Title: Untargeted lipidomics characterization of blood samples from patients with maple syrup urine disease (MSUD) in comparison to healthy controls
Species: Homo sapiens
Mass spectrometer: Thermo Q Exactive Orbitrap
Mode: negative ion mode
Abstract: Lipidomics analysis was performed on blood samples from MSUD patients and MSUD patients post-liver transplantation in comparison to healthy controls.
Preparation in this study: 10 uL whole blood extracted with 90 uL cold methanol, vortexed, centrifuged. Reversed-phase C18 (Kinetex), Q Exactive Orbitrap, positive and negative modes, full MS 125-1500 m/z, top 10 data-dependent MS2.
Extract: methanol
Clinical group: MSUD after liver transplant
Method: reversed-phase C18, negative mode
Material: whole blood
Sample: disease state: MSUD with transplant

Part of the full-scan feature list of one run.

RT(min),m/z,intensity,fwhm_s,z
0.05,301.2175,7.2e3,5,-
0.05,285.1353,6.2e3,2,-
0.06,303.1460,9.5e3,6,-
0.06,276.1464,6.3e3,3,-
0.06,204.9036,8.5e3,3,-
0.06,311.2231,8.3e3,7,-
0.07,172.1416,7.2e3,5,-
0.08,191.1071,8.8e3,7,-
0.08,317.1614,8.0e3,3,-
0.08,141.0294,6.4e3,2,-
0.08,181.0862,9.0e3,7,-
0.08,210.0779,8.6e3,6,-
0.09,151.0614,1.1e4,7,-
0.09,204.0259,8.4e3,7,-
0.09,204.9400,7.6e3,6,-
0.10,322.1774,1.1e4,6,-
0.10,331.2647,1.0e4,6,-
0.10,174.9332,7.6e3,3,-
0.10,237.0992,6.9e3,5,-
0.11,168.0850,8.6e3,5,-
0.11,172.0508,8.3e3,7,-
0.11,195.0881,8.2e3,4,-
0.11,207.0771,7.9e3,3,-
0.11,238.8700,7.5e3,5,-
0.12,293.1622,8.9e3,4,-
0.12,234.8722,6.9e3,4,-
0.12,198.0960,8.8e3,7,-
0.13,237.8711,8.8e3,5,-
0.13,286.1664,7.5e3,2,-
0.14,223.1338,9.0e3,5,-
0.14,201.0877,7.9e3,3,-
0.14,267.1717,6.7e3,2,-
0.15,255.2469,1.0e4,6,-
0.15,167.1181,9.9e3,6,-
0.15,212.1401,8.5e3,2,-
0.15,268.1306,8.4e3,2,-
0.15,133.0588,8.3e3,4,-
0.15,309.2802,8.2e3,3,-
0.15,226.1447,8.1e3,3,-
0.15,256.1303,8.0e3,3,-
0.15,315.1820,7.8e3,4,-
0.15,197.0819,7.8e3,5,-
0.15,159.0765,7.3e3,3,-
0.16,148.0870,9.1e3,8,-
0.16,169.1225,7.1e3,4,-
0.22,478.9317,1.5e5,7,-
0.22,341.1096,1.4e5,7,-
0.26,243.0390,1.7e5,7,-
0.26,172.0012,1.6e5,5,-
0.26,202.0120,1.6e5,5,-
0.26,666.8166,1.3e5,5,-
0.26,664.8181,1.2e5,5,-
0.26,232.9206,1.1e5,7,-
0.28,772.8643,1.7e5,4,-
0.28,526.8335,1.6e5,5,-
0.28,744.7716,1.6e5,5,-
0.28,368.8932,1.6e5,5,-
0.28,466.8703,1.5e5,5,-
0.28,576.9086,1.4e5,6,-
0.28,680.7907,1.4e5,5,-
0.28,674.8881,1.4e5,6,-
0.28,592.8624,1.3e5,5,-
0.28,648.7916,1.3e5,5,-
0.28,562.9384,1.1e5,5,-
0.28,564.9755,1.1e5,4,-
0.28,632.8186,1.1e5,5,-
0.28,594.8814,1.0e5,4,-
0.28,648.8488,9.8e4,5,-
0.28,430.8727,7.3e4,6,-
0.28,414.8814,7.0e4,6,-
0.30,156.9965,1.7e5,6,-
0.30,540.9128,1.6e5,5,-
0.30,157.0257,1.6e5,8,-
0.30,730.7958,1.5e5,6,-
0.30,458.9096,1.5e5,4,-
0.30,278.9292,1.5e5,4,-
0.30,604.8661,1.4e5,4,-
0.30,556.9439,1.4e5,5,-
0.30,127.0000,1.4e5,7,-
0.30,360.9899,1.3e5,5,-
0.30,156.9952,1.3e5,6,-
0.30,518.9099,1.3e5,5,-
0.30,213.0852,1.2e5,8,-
0.30,622.9163,1.2e5,4,-
0.30,600.9138,1.1e5,5,-
0.30,564.8477,1.1e5,5,-
0.30,616.8874,9.0e4,5,-
0.30,438.9437,8.3e4,5,-
0.30,422.9290,8.0e4,6,-
0.32,338.9295,1.3e5,7,-
0.32,478.9828,9.6e4,4,-
0.35,132.0555,9.7e4,39,-
0.35,396.9797,8.7e4,5,-
0.36,299.0025,9.7e4,11,-
0.36,159.0666,5.3e4,14,-
0.37,150.0662,1.6e5,43,-
0.37,136.0391,1.1e5,6,-
0.37,283.0287,8.4e4,10,-
0.37,166.0976,5.1e4,35,-
0.37,208.1087,4.5e4,12,-
0.37,465.1354,4.3e4,3,-
0.37,162.0663,4.1e4,36,-
0.37,271.9987,4.0e4,11,-
0.37,206.0930,4.0e4,15,-
0.37,236.1403,3.8e4,34,-
0.37,248.1405,3.3e4,40,-
0.37,166.9741,3.1e4,12,-
0.37,398.9773,3.0e4,2,-
0.37,231.1250,2.9e4,10,-
0.37,360.9712,2.7e4,5,-
0.37,166.0612,2.3e4,36,-
0.38,131.0813,1.6e5,17,-
0.38,153.1023,1.2e5,50,-
0.38,130.0398,5.5e4,43,-
0.38,217.1090,5.0e4,12,-
0.38,136.0504,3.2e4,36,-
0.38,612.1481,2.7e4,12,-
0.38,189.0773,2.7e4,11,-
0.38,301.0003,2.5e4,4,-
0.38,349.0054,2.3e4,6,-
0.38,270.0032,1.0e5,13,-
0.38,346.9932,3.5e4,12,-
0.38,192.0771,3.5e4,38,-
0.38,166.0500,2.8e4,8,-
0.38,329.1145,2.6e4,3,-
0.38,211.1447,2.3e4,40,-
0.38,270.1461,2.1e4,34,-
0.39,143.1065,1.6e5,6,-
0.39,164.0820,1.2e5,44,-
0.39,148.0505,6.6e4,37,-
0.39,165.0660,6.1e4,41,-
0.39,135.0439,4.5e4,159,-
0.39,203.0929,4.0e4,40,-
0.39,139.0865,4.0e4,47,-
0.39,154.0863,3.9e4,35,-
0.39,157.0510,3.9e4,11,-
0.39,195.1132,3.8e4,10,-
0.39,191.0931,3.2e4,35,-
0.39,179.0929,2.1e4,33,-
0.39,478.1985,7.8e4,4,1
0.39,155.0816,6.0e4,41,-
0.39,421.2235,5.2e4,4,-
0.39,126.0548,3.9e4,42,-
0.39,229.1092,3.5e4,11,-
0.39,257.1507,3.4e4,42,-
0.39,207.1134,3.2e4,36,-
0.39,135.0552,3.2e4,39,-
0.39,180.0770,3.0e4,40,-
0.39,267.1142,2.8e4,4,-
0.39,152.0818,2.6e4,37,-
0.39,160.0506,1.8e4,34,-
0.39,152.0454,1.8e4,12,-
0.39,347.0586,1.4e4,12,-
0.40,127.0500,2.9e4,35,-
0.40,331.1916,2.6e4,3,-
0.40,151.0389,2.2e4,158,-
0.40,226.1197,2.1e4,33,-
0.40,140.0107,1.9e4,7,-
0.40,287.1509,1.6e4,15,-
0.40,156.0557,1.3e4,12,-
0.42,144.0655,5.7e4,51,-
0.42,253.0984,4.1e4,4,-
0.42,495.2967,3.5e4,3,-
0.42,176.9801,3.1e4,11,-
0.42,231.1346,2.5e4,40,-
0.42,168.0657,1.8e4,41,-
0.42,210.0880,1.5e4,8,-
0.42,178.9774,1.4e4,6,-
0.42,181.0711,1.3e4,5,-
0.42,165.0772,1.3e4,31,-
0.42,137.0708,7.9e4,48,-
0.42,151.0502,7.7e4,46,-
0.42,271.1090,7.5e4,5,1
0.42,140.0705,7.0e4,43,-
0.42,163.0867,6.0e4,44,-
0.42,169.0973,5.1e4,40,-
0.42,179.0818,5.1e4,34,-
0.42,153.0659,5.0e4,41,-
0.42,134.0347,4.4e4,39,-
0.42,166.0864,4.3e4,50,-
0.42,182.0927,3.7e4,34,-
0.42,188.0822,3.6e4,35,-
0.42,154.0975,2.6e4,34,-
0.42,156.0656,2.6e4,50,-
0.42,172.0970,2.5e4,38,-
0.42,133.0395,2.4e4,34,-
0.42,174.0664,2.4e4,36,-
0.42,154.0500,2.3e4,13,-
0.42,142.0498,2.2e4,48,-
0.42,185.0924,2.2e4,39,-
0.42,177.0773,2.2e4,12,-
0.42,299.1402,2.1e4,4,-
0.42,467.1513,2.1e4,5,-
0.42,134.0459,2.0e4,18,-
0.42,371.1701,1.9e4,5,-
0.42,191.0819,1.8e4,32,-
0.42,233.1041,1.7e4,8,-
0.42,160.0605,1.7e4,37,-
0.42,180.1134,1.7e4,36,-
0.42,339.1451,1.6e4,4,-
0.42,199.1082,1.6e4,38,-
0.42,170.0926,1.4e4,33,-
0.42,161.0822,1.4e4,37,-
0.42,218.0932,1.4e4,31,-
0.42,198.0878,1.4e4,3,-
0.42,315.1353,1.4e4,2,-
0.42,125.0343,1.4e4,38,-
0.42,151.0696,1.3e4,32,-
0.42,225.0614,1.2e4,4,-
0.42,230.1044,1.2e4,7,-
0.43,162.0550,1.3e5,5,-
0.43,193.0976,2.6e4,40,-
0.43,343.1304,2.2e4,6,-
0.43,351.2180,1.7e4,11,-
0.43,581.2409,1.6e4,3,-
0.43,349.0449,1.4e4,9,-
0.43,201.0373,1.2e4,8,-
0.44,167.1068,4.2e4,6,-
0.44,183.0767,3.5e4,40,-
0.44,195.0503,3.1e4,13,-
0.44,269.0879,3.1e4,8,-
0.44,141.0657,3.0e4,42,-
0.44,202.0980,2.7e4,40,-
0.44,333.2074,2.5e4,5,-
0.44,146.0812,2.1e4,39,-
0.44,168.1021,2.0e4,46,-
0.44,237.1244,1.3e4,36,-
0.44,222.0883,1.2e4,15,-
0.44,211.1084,8.3e4,53,-
0.44,194.0929,4.2e4,38,-
0.44,224.1403,2.9e4,36,-
0.44,138.0660,2.6e4,37,-
0.44,168.0769,2.5e4,38,-
0.44,209.0927,2.3e4,39,-
0.44,229.1190,1.6e4,32,-
0.44,611.2513,1.5e4,3,-
0.44,308.1619,1.4e4,29,-
0.45,397.2056,6.2e4,5,1
0.45,493.2447,4.0e4,3,-
0.45,262.1562,1.6e4,31,-
0.45,170.0814,1.6e4,33,-
0.45,245.1403,1.2e4,31,-
0.45,285.2076,9.6e3,3,-
0.46,370.1777,7.8e4,6,-
0.46,354.0617,2.2e4,18,-
0.46,217.0294,2.0e4,10,-
0.46,205.0978,1.2e4,32,-
0.46,165.0547,1.2e4,7,-
0.46,156.0768,1.1e4,35,-
0.47,239.1400,1.7e4,38,-
0.47,285.9896,1.1e4,24,-
0.48,293.1761,2.5e4,6,-
0.48,195.0769,1.8e4,35,-
0.48,132.8666,1.8e4,18,-
0.48,309.2075,1.5e4,10,-
0.48,186.1128,1.4e4,42,-
0.48,210.1132,8.5e3,3,-
0.48,165.0741,1.2e4,5,-
0.48,158.0351,8.0e3,6,-
0.48,198.0960,7.9e3,3,-
0.49,303.1007,5.8e4,4,-
0.49,221.1292,1.8e4,32,-
0.49,134.8639,1.3e4,16,-
0.49,238.1560,1.2e4,36,-
0.49,260.1407,9.4e3,4,-
0.49,291.1465,9.2e3,2,-
0.50,399.2215,3.9e4,5,-
0.50,154.1056,1.1e4,38,-
0.50,140.0453,1.0e4,4,-
0.50,246.1248,1.0e4,41,-
0.50,174.1127,9.5e3,13,-
0.50,246.1356,8.8e3,2,-
0.51,151.0866,7.8e4,47,-
0.51,269.1509,3.8e4,49,-
0.51,216.1237,3.4e4,50,-
0.51,391.2860,2.0e4,4,-
0.51,296.1617,1.2e4,37,-
0.51,239.1287,1.2e4,7,-
0.51,271.1667,9.6e3,3,-
0.51,215.1033,9.4e3,3,-
0.51,270.2158,9.4e3,18,-
0.51,172.0616,9.2e3,3,-
0.51,139.0752,7.5e3,4,-
0.52,205.1228,1.3e5,5,1
0.52,159.1169,4.6e4,5,-
0.52,157.0972,3.2e4,45,-
0.52,287.1267,2.9e4,4,-
0.52,131.0603,1.7e4,38,-
0.52,182.1179,1.0e4,5,-
0.52,225.1858,1.0e4,9,-
0.52,232.1199,8.8e3,7,-
0.52,196.0974,8.5e3,3,-
0.52,195.1385,8.4e3,2,-
0.52,190.0615,7.9e3,3,-
0.52,149.0472,2.9e4,4,-
0.52,201.0210,1.8e4,4,-
0.52,169.1225,1.7e4,14,-
0.52,193.1228,1.3e4,7,-
0.52,277.0738,1.1e4,6,-
0.52,255.2218,7.8e3,6,-
0.53,673.1875,8.6e4,4,1
0.53,204.0258,1.7e4,89,-
0.53,507.2238,3.3e4,4,1
0.53,174.0012,1.1e4,7,-
0.53,253.0984,8.2e3,4,-
0.54,717.3140,1.1e4,4,-
0.54,416.3104,9.4e3,2,-
0.55,318.9802,6.2e4,6,-
0.55,362.9701,2.2e4,7,-
0.55,211.0974,7.6e3,12,-
0.56,327.1355,2.3e4,7,-
0.56,158.1257,2.2e4,13,-
0.56,241.1444,1.7e4,8,-
0.56,214.1084,7.8e3,4,-
0.57,167.1181,7.3e3,6,-
0.57,171.9461,7.0e3,2,-
0.57,448.3072,2.8e4,4,-
0.57,483.1521,1.5e4,8,-
0.57,183.1383,8.3e3,10,-
0.57,187.1080,6.5e3,4,-
0.58,241.0722,2.9e4,10,2
0.58,395.1902,1.9e4,6,-
0.58,286.2026,1.1e4,5,-
0.58,278.1511,7.7e3,3,-
0.59,387.0265,1.1e4,2,-
0.59,126.0741,6.5e3,5,-
0.59,224.0855,7.7e3,3,-
0.59,215.1286,7.7e3,4,-
0.59,204.9400,7.6e3,8,-
0.60,391.2859,2.8e4,5,-
0.60,335.2234,1.1e4,6,-
0.60,178.9593,9.9e3,9,-
0.60,255.2468,8.7e3,10,-
0.61,310.1774,7.3e3,6,-
0.62,265.1307,9.6e3,4,-
0.62,271.1665,9.0e3,12,-
0.62,140.0453,7.2e3,5,-
0.62,286.1663,6.8e3,3,-
0.63,230.1396,6.4e4,65,-
0.63,170.1177,2.2e4,39,-
0.63,188.0921,1.5e4,44,-
0.63,156.1020,1.3e4,48,-
0.63,317.9770,8.2e3,11,-
0.63,226.1447,8.1e3,11,-
0.63,611.2511,1.2e4,5,-
0.63,159.0765,8.8e3,27,-
0.63,187.0718,7.7e3,21,-
0.63,136.0755,7.4e3,6,-
0.63,243.1601,7.1e3,3,-
0.63,221.1212,6.3e3,2,-
0.64,449.1500,1.2e4,7,-
0.64,311.2958,8.5e3,6,-
0.65,208.0975,1.4e4,9,-
0.65,158.8921,9.7e3,40,-
0.65,282.2441,8.3e3,10,-
0.65,298.2470,7.3e3,6,-
0.65,188.1285,7.3e3,7,-
0.65,138.0742,6.0e3,4,-
0.66,397.2057,1.1e4,7,-
0.66,278.9292,9.5e3,14,-
0.66,184.1084,8.7e3,7,-
0.66,294.6195,8.4e3,5,-
0.66,665.1675,7.3e3,2,-
0.66,129.0180,7.2e3,13,-
0.66,207.0771,6.9e3,5,-
0.67,133.0130,1.0e4,27,-
0.67,390.3126,6.6e3,3,-
0.67,448.3072,2.1e4,5,-
0.67,223.1198,1.0e4,17,-
0.67,288.1819,8.6e3,13,-
0.67,376.9446,7.7e3,3,-
0.67,239.1288,7.6e3,3,-
0.67,253.1559,6.8e3,3,-
0.68,664.1632,1.5e4,14,-
0.68,214.1526,7.5e3,10,-
0.69,724.1848,2.3e4,14,1
0.69,286.9341,7.0e3,6,-
0.70,197.0925,7.3e4,48,-
0.70,230.1044,1.2e4,23,-
0.70,148.0757,8.7e3,14,-
0.70,196.0973,8.4e3,9,-
0.70,231.1430,7.1e3,6,-
0.70,126.0741,6.8e3,6,-
0.70,138.0297,6.8e3,5,-
0.70,142.0399,6.4e3,5,-
0.70,270.1543,6.3e3,3,-
0.70,139.0501,2.6e4,39,-
0.70,147.0553,2.2e4,40,-
0.70,171.1130,1.8e4,34,-
0.70,228.1239,1.8e4,53,-
0.70,144.0484,9.4e3,12,-
0.70,305.1617,9.1e3,5,-
0.70,286.1664,8.6e3,15,-
0.70,322.1775,7.8e3,7,-
0.70,212.1402,7.2e3,5,-
0.70,232.9753,6.0e3,3,-
0.71,163.0503,1.1e4,33,-
0.71,160.0870,9.5e3,30,-
0.71,481.2807,9.1e3,3,-
0.71,174.0767,7.8e3,27,-
